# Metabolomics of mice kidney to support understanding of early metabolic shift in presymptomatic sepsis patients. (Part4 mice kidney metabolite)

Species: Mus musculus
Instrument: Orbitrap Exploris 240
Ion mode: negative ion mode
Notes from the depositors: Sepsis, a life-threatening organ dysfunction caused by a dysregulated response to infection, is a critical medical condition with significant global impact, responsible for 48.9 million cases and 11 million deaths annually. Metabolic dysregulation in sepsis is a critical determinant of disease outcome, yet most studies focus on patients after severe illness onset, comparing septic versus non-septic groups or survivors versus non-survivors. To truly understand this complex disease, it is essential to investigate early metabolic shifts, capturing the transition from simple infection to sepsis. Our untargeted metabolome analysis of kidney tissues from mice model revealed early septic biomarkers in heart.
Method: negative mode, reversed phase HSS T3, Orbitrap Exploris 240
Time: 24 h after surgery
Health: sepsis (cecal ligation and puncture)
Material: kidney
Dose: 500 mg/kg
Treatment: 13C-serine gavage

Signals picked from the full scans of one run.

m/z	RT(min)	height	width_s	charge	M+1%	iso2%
479.215	6.77	1.9e5	3	-	-	-
396.151	6.77	1.9e5	3	-	-	-
385.245	6.77	1.8e5	3	-	-	-
792.415	6.77	1.7e5	3	-	-	-
478.213	6.77	1.4e5	4	-	-	-
421.209	6.77	1.4e5	3	-	-	-
687.350	6.77	1.3e5	3	-	-	-
679.400	6.77	1.1e5	3	-	-	-
234.081	6.77	9.8e4	3	-	-	-
675.364	6.78	6.7e5	3	2	71	-
846.379	6.78	5.1e5	3	2	88	-
549.218	6.78	4.7e5	3	-	-	-
357.149	6.78	3.7e5	3	-	-	-
713.388	6.78	3.4e5	3	-	-	-
550.228	6.78	2.5e5	3	1	22	-
612.338	6.78	2.4e5	3	-	-	-
628.246	6.78	2.3e5	3	-	-	-
151.040	6.78	2.2e5	2	-	-	-
618.798	6.78	2.0e5	3	-	-	-
500.237	6.78	1.8e5	3	-	-	-
685.426	6.78	1.6e5	3	-	-	-
115.076	6.78	1.3e5	4	-	-	-
455.208	6.78	1.2e5	4	-	-	-
577.247	6.78	1.1e5	3	-	-	-
516.304	6.78	1.0e5	4	-	-	-
449.205	6.78	9.8e4	4	-	-	-
474.186	6.78	9.2e4	3	-	-	-
528.316	6.80	4.4e5	3	-	-	-
471.202	6.80	4.3e5	4	1	19	34
344.219	6.80	3.9e5	3	-	-	-
496.314	6.80	3.1e5	3	-	-	-
692.374	6.80	2.9e5	4	1	58	-
835.468	6.80	2.4e5	3	2	83	-
498.221	6.80	2.0e5	3	-	-	-
457.267	6.80	1.9e5	3	-	-	-
854.464	6.80	1.9e5	2	-	-	-
481.230	6.80	1.8e5	3	1	34	-
203.092	6.80	1.6e5	3	-	-	-
533.223	6.80	1.6e5	3	-	-	-
407.170	6.80	1.4e5	3	-	-	-
735.372	6.80	1.4e5	3	2	90	-
371.194	6.80	1.3e5	3	-	-	-
700.829	6.80	1.3e5	3	2	81	-
465.236	6.80	1.1e5	3	-	-	-
592.336	6.80	9.0e4	4	-	-	-
458.244	6.81	3.0e5	3	-	-	-
428.165	6.81	2.7e5	3	-	-	-
623.268	6.81	2.6e5	3	-	-	-
764.456	6.81	2.1e5	3	-	-	-
725.377	6.81	2.0e5	3	2	73	-
492.245	6.81	1.8e5	4	-	-	-
630.346	6.81	1.5e5	4	1	54	-
541.272	6.81	1.4e5	3	-	-	-
506.212	6.81	1.3e5	3	-	-	-
666.323	6.81	1.3e5	3	-	-	-
465.185	6.82	6.6e5	3	-	-	-
392.220	6.82	5.5e5	4	1	22	7
716.435	6.82	4.6e5	3	-	-	-
544.324	6.82	4.3e5	3	-	-	-
546.340	6.82	3.8e5	3	-	-	-
378.167	6.82	3.3e5	3	-	-	-
896.558	6.82	3.2e5	3	1	42	-
942.507	6.82	3.1e5	3	1	58	-
670.342	6.82	2.2e5	3	1	41	-
428.149	6.82	2.1e5	3	-	-	-
396.212	6.82	2.0e5	3	-	-	-
384.155	6.82	1.7e5	5	-	-	-
387.207	6.82	1.7e5	3	-	-	-
799.416	6.82	1.5e5	3	-	-	-
486.294	6.82	1.0e5	4	-	-	-
695.379	6.82	9.6e4	3	-	-	-
491.288	6.83	5.4e5	3	-	-	-
643.440	6.83	4.7e5	3	-	-	-
544.263	6.83	3.5e5	3	-	-	-
430.160	6.83	2.1e5	3	-	-	-
493.230	6.83	1.9e5	4	-	-	-
503.251	6.83	1.8e5	3	-	-	-
744.488	6.83	1.2e5	3	-	-	-
646.322	6.83	9.0e4	5	-	-	-
594.330	6.84	6.8e5	3	1	33	-
463.199	6.84	3.2e5	3	1	40	-
557.294	6.84	2.9e5	3	1	25	-
428.201	6.84	2.7e5	3	-	-	-
720.351	6.84	2.5e5	3	2	79	-
790.410	6.84	2.4e5	3	-	-	-
603.336	6.84	2.0e5	3	-	-	-
766.940	6.84	1.5e5	3	-	-	-
298.015	6.84	1.4e5	3	-	-	-
153.092	6.84	1.3e5	3	-	-	-
735.417	6.84	1.2e5	4	-	-	-
964.512	6.85	7.3e5	3	2	94	-
570.326	6.85	6.9e5	3	1	30	-
693.420	6.85	6.7e5	3	1	37	-
848.488	6.85	5.7e5	2	-	-	-
391.149	6.85	5.7e5	3	1	16	-
709.396	6.85	5.6e5	3	1	39	11
546.167	6.85	5.4e5	3	1	37	-
606.303	6.85	5.1e5	3	1	33	36
684.319	6.85	3.6e5	3	-	-	-
385.210	6.85	3.4e5	3	-	-	-
377.081	6.85	3.1e5	4	-	-	-
345.143	6.85	3.1e5	5	1	22	-
633.321	6.85	3.0e5	2	-	-	-
529.249	6.85	3.0e5	4	-	-	-
545.226	6.85	2.9e5	4	1	29	-
412.049	6.85	2.6e5	4	-	-	-
387.225	6.85	2.6e5	3	-	-	-
543.315	6.85	2.3e5	3	-	-	-
477.239	6.85	2.2e5	3	-	-	-
467.210	6.85	2.1e5	4	1	29	40
654.236	6.85	2.1e5	2	-	-	-
448.242	6.85	1.9e5	3	-	-	-
451.233	6.85	1.9e5	5	-	-	-
431.233	6.85	1.9e5	3	-	-	-
313.132	6.85	1.8e5	3	-	-	-
616.333	6.85	1.8e5	3	1	38	-
670.300	6.85	1.7e5	2	-	-	-
494.231	6.85	1.6e5	3	-	-	-
208.062	6.85	1.5e5	3	-	-	-
418.084	6.85	1.4e5	4	-	-	-
903.496	6.85	1.4e5	3	2	87	-
579.292	6.85	1.3e5	2	-	-	-
406.084	6.85	1.3e5	3	-	-	-
413.131	6.85	1.2e5	3	-	-	-
629.309	6.85	1.1e5	3	-	-	-
445.068	6.85	1.1e5	3	-	-	-
379.081	6.85	1.0e5	4	-	-	-
513.304	6.85	1.0e5	9	-	-	-
657.308	6.85	9.4e4	5	-	-	-
713.339	6.85	9.1e4	5	-	-	-
644.208	6.85	9.0e4	3	-	-	-
300.193	6.86	7.2e5	3	-	-	-
415.256	6.86	5.5e5	4	1	25	-
372.214	6.86	5.2e5	3	1	20	-
499.239	6.86	4.5e5	3	-	-	-
578.356	6.86	4.0e5	3	1	30	-
385.246	6.86	3.6e5	3	1	20	-
706.415	6.86	3.4e5	3	-	-	-
421.223	6.86	3.3e5	3	-	-	-
431.251	6.86	3.1e5	3	-	-	-
542.245	6.86	2.4e5	3	-	-	-
440.219	6.86	2.0e5	3	-	-	-
428.252	6.86	2.0e5	6	-	-	-
230.140	6.86	1.7e5	4	-	-	-
423.219	6.86	1.2e5	3	-	-	-
638.359	6.86	1.1e5	3	-	-	-
491.247	6.86	1.1e5	3	-	-	-
746.454	6.86	9.2e4	4	-	-	-
748.462	6.87	5.7e5	3	1	41	-
584.290	6.87	5.3e5	3	1	26	-
626.356	6.87	5.0e5	3	1	33	11
591.793	6.87	4.8e5	3	2	60	-
516.305	6.87	4.4e5	3	-	-	-
506.275	6.87	4.4e5	3	1	23	31
679.404	6.87	3.9e5	4	1	43	-
470.299	6.87	3.8e5	3	1	20	-
394.198	6.87	3.1e5	3	-	-	-
340.224	6.87	2.3e5	3	-	-	-
570.221	6.87	2.2e5	3	-	-	-
624.268	6.87	1.9e5	4	-	-	-
464.235	6.87	1.8e5	8	-	-	-
622.382	6.87	1.7e5	3	-	-	-
333.156	6.87	1.6e5	3	-	-	-
384.169	6.87	1.5e5	3	-	-	-
529.280	6.87	1.2e5	3	-	-	-
614.239	6.87	1.2e5	3	-	-	-
856.423	6.87	1.0e5	4	-	-	-
429.236	6.88	6.5e5	3	1	20	-
131.071	6.88	5.8e5	3	-	-	-
755.869	6.88	5.8e5	3	2	91	-
548.183	6.88	5.1e5	3	-	-	-
514.325	6.88	5.0e5	3	-	-	-
157.087	6.88	4.9e5	3	-	-	-
495.272	6.88	4.5e5	3	-	-	-
555.351	6.88	4.1e5	3	-	-	-
709.341	6.88	3.9e5	3	2	73	-
172.098	6.88	3.6e5	5	-	-	-
331.101	6.88	3.3e5	3	-	-	-
575.355	6.88	2.6e5	3	1	35	-
533.293	6.88	2.2e5	3	-	-	-
300.031	6.88	1.8e5	3	-	-	-
678.310	6.88	1.7e5	3	-	-	-
585.326	6.88	1.5e5	3	-	-	-
403.199	6.88	1.3e5	3	-	-	-
752.362	6.88	1.2e5	5	-	-	-
500.310	6.88	1.1e5	4	-	-	-
449.204	6.88	1.1e5	3	-	-	-
958.826	6.88	9.3e4	3	-	-	-
171.066	6.89	3.7e5	3	-	-	-
530.283	6.89	2.3e5	3	1	22	-
127.076	6.89	2.2e5	3	-	-	-
844.446	6.89	2.0e5	3	2	96	-
521.298	6.89	1.8e5	3	-	-	-
649.393	6.89	1.7e5	3	-	-	-
347.135	6.89	1.4e5	5	-	-	-
605.331	6.89	1.3e5	3	1	39	-
372.233	6.89	1.1e5	8	-	-	-
240.124	6.89	1.0e5	3	-	-	-
316.025	6.89	1.0e5	3	-	-	-
417.236	6.89	9.3e4	3	-	-	-
